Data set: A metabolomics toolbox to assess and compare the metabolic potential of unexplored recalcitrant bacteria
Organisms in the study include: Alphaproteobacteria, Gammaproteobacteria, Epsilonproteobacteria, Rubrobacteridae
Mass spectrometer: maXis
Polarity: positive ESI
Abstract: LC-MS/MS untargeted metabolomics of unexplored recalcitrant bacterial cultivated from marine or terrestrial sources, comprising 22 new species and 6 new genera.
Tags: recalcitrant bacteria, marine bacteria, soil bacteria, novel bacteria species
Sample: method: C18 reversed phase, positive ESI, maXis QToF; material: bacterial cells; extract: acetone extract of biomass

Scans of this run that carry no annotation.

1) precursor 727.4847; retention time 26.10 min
727.4813 100
658.4069 27
662.3779 20
692.4755 16
692.9749 14
659.4097 12
663.3824 8
680.3909 7
693.4769 6
681.3932 3
664.3813 3
660.4073 3
148.9248 3
693.9769 2

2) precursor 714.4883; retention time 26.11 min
714.4879 100
309.2789 7
310.2820 2

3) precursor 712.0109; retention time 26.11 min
309.2790 100
310.2824 23
712.0130 5
69.0694 4
81.0697 3
95.0854 3
83.0851 3
311.2857 3
265.2529 3
271.1514 2

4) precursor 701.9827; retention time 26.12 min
701.9814 100
309.2771 3
658.4056 2
700.4596 2
659.4100 2
226.9518 2
90.9762 1
283.2618 1

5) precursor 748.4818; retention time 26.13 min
714.4887 100
714.9901 80
715.4916 37
715.9941 14
746.5955 3
716.4946 3

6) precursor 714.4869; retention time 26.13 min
714.4880 100
309.2789 8
310.2828 2

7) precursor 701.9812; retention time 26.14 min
701.9821 100
309.2790 2
283.2631 2
658.4067 2
700.4627 1
226.9514 1
90.9770 1
659.4105 1
362.9258 1
310.2814 1

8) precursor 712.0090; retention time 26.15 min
309.2790 100
310.2823 22
95.0855 4
712.0095 4
69.0696 4
83.0855 4
81.0695 3
67.0543 3
265.2531 3
311.2845 2
271.1519 2
109.1013 2

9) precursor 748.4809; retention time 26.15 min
714.4876 100
714.9890 83
715.4913 37
715.9935 13
716.4944 4

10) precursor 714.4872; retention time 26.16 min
714.4876 100
309.2787 8
310.2826 2

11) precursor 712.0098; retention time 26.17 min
309.2791 100
310.2821 21
712.0105 4
69.0697 4
83.0849 3
95.0853 3
81.0698 3
311.2865 3
265.2523 2
271.1518 2
709.4678 2
97.1012 2

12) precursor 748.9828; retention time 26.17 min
714.4892 100
714.9902 85
715.4917 42
715.9948 13
716.4962 4

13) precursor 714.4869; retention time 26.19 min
714.4883 100
309.2794 8
310.2829 2

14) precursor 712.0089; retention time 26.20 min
309.2791 100
310.2822 22
712.0106 5
95.0857 4
69.0696 4
709.9684 4
709.4683 3
311.2853 3
81.0695 3
67.0541 3
83.0854 3

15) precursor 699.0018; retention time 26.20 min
283.2632 100
309.2785 86
658.4099 39
284.2662 21
310.2819 18
659.4100 17
699.0005 8
697.4966 6

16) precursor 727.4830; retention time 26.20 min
727.4814 100
658.4067 21
662.3782 17
692.4764 12
659.4133 11
692.9760 9
663.3840 7
680.3890 6
693.4792 5
660.4103 2
664.3806 2
148.9247 2
681.3941 2
693.9777 1

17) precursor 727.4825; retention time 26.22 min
727.4808 100
658.4075 17
662.3787 15
692.4753 9
659.4105 8
663.3817 7
692.9771 6
680.3878 4
693.4777 3
681.3922 2
660.4107 2
148.9252 2
664.3800 1
693.9810 1

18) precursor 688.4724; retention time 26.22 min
688.4725 100
309.2785 16
283.2635 5
310.2831 4
667.9105 3

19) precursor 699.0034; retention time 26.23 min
283.2633 100
309.2786 76
658.4062 37
310.2814 20
284.2660 16
659.4094 12
699.0003 10
697.4990 6

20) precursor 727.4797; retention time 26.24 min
727.4811 100
658.4075 17
662.3788 14
659.4099 7
663.3821 7
692.4753 5
680.3907 5
692.9773 3
660.4120 3
681.3946 2
693.4785 2
148.9254 2
664.3798 1

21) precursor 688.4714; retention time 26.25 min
688.4725 100
309.2787 8
283.2630 6
310.2850 2
284.2674 2

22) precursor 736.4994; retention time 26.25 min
736.5010 100
701.4802 16
701.9807 13
702.4827 7
309.2781 4
702.9866 3
734.5247 1

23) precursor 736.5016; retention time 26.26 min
736.5010 100
701.4790 7
701.9820 7
309.2795 5
702.4805 3
310.2822 1
702.9846 1

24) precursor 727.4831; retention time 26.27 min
727.4811 100
658.4080 17
662.3790 14
659.4108 7
663.3807 6
680.3895 5
692.4720 2
681.3943 2
660.4116 2
664.3800 2
148.9253 2
692.9761 1

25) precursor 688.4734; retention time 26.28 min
688.4727 100
283.2638 5
309.2791 4

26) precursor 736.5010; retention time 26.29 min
736.5010 100
309.2790 6
310.2812 2
701.4778 1
701.9787 1
734.0256 1
734.5275 1
702.4827 1

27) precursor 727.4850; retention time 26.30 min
727.4817 100
658.4066 16
662.3786 12
659.4105 7
663.3823 5
680.3901 4
681.3938 2
660.4091 2
148.9264 2
664.3836 2
724.9973 1
692.9772 1

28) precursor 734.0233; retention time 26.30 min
309.2790 100
310.2830 25
734.0268 13
701.4819 9
701.9815 8
95.0855 5
97.1010 4
69.0694 4
702.4796 4
81.0695 4
83.0857 4
93.0698 3

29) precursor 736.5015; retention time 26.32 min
736.5008 100
309.2787 7
310.2818 2
734.5226 1

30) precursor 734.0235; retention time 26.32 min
309.2791 100
310.2822 23
734.0209 8
69.0699 5
95.0856 4
701.4802 3
81.0690 3
271.1522 3
83.0856 3
67.0538 3
93.0692 3
353.3034 2
97.1006 2
393.2093 2
437.2381 2
311.2860 2
265.2524 2
349.1836 2

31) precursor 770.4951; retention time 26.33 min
736.5003 100
737.0026 97
737.5032 42
727.4799 22
728.4831 15
738.0059 14
729.4879 5
738.5049 4
768.0724 4

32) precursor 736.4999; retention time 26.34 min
736.5009 100
309.2790 8
310.2826 2
734.5255 1

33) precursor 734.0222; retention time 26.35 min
309.2788 100
310.2822 21
734.0219 7
69.0696 4
95.0850 3
311.2864 3
81.0699 3
97.1013 3
265.2522 3
83.0851 3
393.2087 2
271.1516 2

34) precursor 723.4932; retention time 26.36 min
723.4930 100
658.4068 12
662.3769 11
680.3906 8
283.2639 3
309.2780 3
663.3839 3
659.4111 2
721.5106 2
705.4997 1
681.3892 1
560.4404 1

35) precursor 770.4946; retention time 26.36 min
736.5015 100
737.0027 88
737.5049 37
727.4806 15
738.0056 13
728.4856 9
738.5098 4
226.9511 2

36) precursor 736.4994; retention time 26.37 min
736.5001 100
309.2789 8
310.2819 2

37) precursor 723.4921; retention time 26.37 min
723.4927 100
658.4081 7
662.3779 6
680.3898 4
309.2799 4
283.2625 3
721.5068 1
659.4112 1
663.3798 1
681.3920 1
560.4414 1
284.2671 1
148.9258 1
310.2827 1

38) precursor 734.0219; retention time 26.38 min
309.2790 100
310.2817 22
734.0246 7
95.0857 4
81.0698 4
83.0852 3
69.0697 3
97.1015 3
271.1517 2
353.3038 2
311.2854 2

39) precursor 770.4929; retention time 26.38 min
736.5013 100
737.0031 81
737.5057 41
738.0073 13
727.4819 10
728.4852 6
738.5075 4

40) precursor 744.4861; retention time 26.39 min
744.4877 100
714.4894 8
309.2795 4
714.9896 3

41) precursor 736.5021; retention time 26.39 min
736.5018 100
309.2793 8
310.2822 2

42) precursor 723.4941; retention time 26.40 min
723.4935 100
658.4072 5
662.3785 4
309.2786 4
283.2630 3
680.3901 2
721.5109 1
310.2829 1
560.4429 1
148.9258 1
663.3806 1
284.2661 1
659.4117 1
681.3926 1

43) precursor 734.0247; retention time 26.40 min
309.2788 100
310.2826 20
734.0240 7
69.0694 4
95.0853 4
271.1515 4
81.0696 3
311.2863 3
265.2518 3
83.0852 3
97.1012 3
315.1782 2
67.0541 2
353.3054 2

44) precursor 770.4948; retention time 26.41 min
736.5012 100
737.0026 77
737.5045 38
738.0059 12
727.4807 9
728.4833 6
738.5081 3

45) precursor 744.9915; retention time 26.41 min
744.9901 100
714.4867 16
714.9920 7

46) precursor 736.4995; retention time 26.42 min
736.5004 100
309.2787 8
310.2826 2

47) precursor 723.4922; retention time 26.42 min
723.4933 100
662.3796 4
658.4074 4
283.2637 4
309.2787 3
680.3911 3
310.2821 1
721.5106 1
284.2658 1
659.4113 1
663.3802 1

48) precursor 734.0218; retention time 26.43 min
309.2789 100
310.2820 23
734.0241 8
69.0697 4
731.9805 4
83.0854 4
81.0698 4
95.0856 3
271.1512 3
97.1009 3
731.4780 3
732.4837 3
311.2839 3
67.0537 2
353.3052 2
287.1451 2

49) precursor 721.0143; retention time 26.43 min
283.2632 100
309.2789 89
284.2668 21
721.0157 14
310.2825 13

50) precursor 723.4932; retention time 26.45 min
723.4938 100
658.4088 4
283.2634 4
309.2792 3
662.3790 3
680.3896 2
721.5073 1
310.2822 1
659.4106 1
663.3824 1
284.2665 1
560.4387 1
148.9261 1

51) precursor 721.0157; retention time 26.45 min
283.2632 100
309.2791 64
284.2668 18
310.2808 13
721.0174 11
69.0699 7

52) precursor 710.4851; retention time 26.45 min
710.4865 100
309.2793 16
283.2632 6
708.4925 4

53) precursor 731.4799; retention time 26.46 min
309.2791 100
731.4798 26
310.2826 17
729.4898 10
83.0854 5
95.0858 4
69.0699 4
81.0698 3
67.0540 3

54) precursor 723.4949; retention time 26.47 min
723.4932 100
658.4083 4
283.2627 4
662.3790 4
309.2790 3
680.3904 2
284.2669 1
659.4119 1
721.5082 1
663.3815 1
310.2827 1
148.9259 1

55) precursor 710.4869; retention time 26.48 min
710.4854 100
309.2790 7
283.2641 5
708.4937 5
708.4694 3
644.3945 3

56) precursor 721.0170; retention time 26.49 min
283.2632 100
309.2785 91
284.2662 26
310.2827 23
721.0168 14
719.5126 14
81.0693 11
718.5266 10

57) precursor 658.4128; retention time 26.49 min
658.4073 100
560.4395 3
140.9591 3

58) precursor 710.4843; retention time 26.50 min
710.4855 100
309.2795 6
283.2632 5
708.4958 4

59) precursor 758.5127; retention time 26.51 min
758.5139 100
723.4932 19
723.9948 16
724.4957 8
309.2785 5

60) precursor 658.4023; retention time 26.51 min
658.4072 100
560.4413 3
125.9360 2
656.4824 2
